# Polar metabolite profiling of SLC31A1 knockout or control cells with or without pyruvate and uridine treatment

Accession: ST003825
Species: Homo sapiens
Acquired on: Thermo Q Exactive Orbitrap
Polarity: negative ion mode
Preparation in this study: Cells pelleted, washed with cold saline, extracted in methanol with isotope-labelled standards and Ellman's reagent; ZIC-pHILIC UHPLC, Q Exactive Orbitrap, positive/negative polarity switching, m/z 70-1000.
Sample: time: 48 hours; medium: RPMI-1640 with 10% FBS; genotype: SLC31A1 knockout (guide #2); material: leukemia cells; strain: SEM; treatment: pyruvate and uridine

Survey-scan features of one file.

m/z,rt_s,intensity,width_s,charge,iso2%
81.991,1079,9.4e4,16,-,-
351.962,1079,8.5e4,7,-,-
586.819,1079,8.4e4,4,-,-
83.726,1079,7.9e4,16,-,-
454.352,1080,1.7e5,14,-,-
144.976,1081,1.4e6,41,-,-
343.897,1081,5.9e5,24,-,-
123.971,1081,3.7e5,35,-,-
127.004,1081,2.7e5,10,-,-
898.712,1081,2.2e5,13,-,-
138.999,1081,1.7e5,28,-,-
229.026,1081,1.6e5,10,-,-
354.892,1081,1.5e5,8,-,-
813.739,1081,1.4e5,9,-,-
101.989,1081,1.3e5,18,-,-
123.004,1081,1.2e5,29,-,-
439.863,1081,1.2e5,10,-,-
228.835,1081,9.4e4,10,-,-
295.040,1081,8.7e4,20,-,-
335.931,1081,7.4e4,12,-,-
230.927,1081,7.2e4,9,-,-
686.782,1082,3.0e5,20,-,-
789.409,1082,6.6e5,20,-,-
739.762,1082,3.0e5,23,-,-
205.974,1082,1.6e5,32,-,-
838.397,1082,1.5e5,7,-,-
73.978,1082,1.4e5,6,-,-
182.005,1082,1.4e5,9,-,-
909.716,1082,1.4e5,7,-,-
694.804,1082,1.2e5,15,-,-
140.934,1082,1.1e5,12,-,-
246.981,1082,1.1e5,6,-,-
70.313,1082,1.1e5,9,-,-
162.968,1084,5.9e5,15,-,-
228.923,1084,4.4e5,26,-,-
270.929,1084,3.4e5,22,-,-
878.216,1084,2.2e5,20,-,-
228.917,1084,1.6e5,6,-,-
718.273,1084,1.4e5,6,-,-
200.958,1084,1.2e5,22,-,-
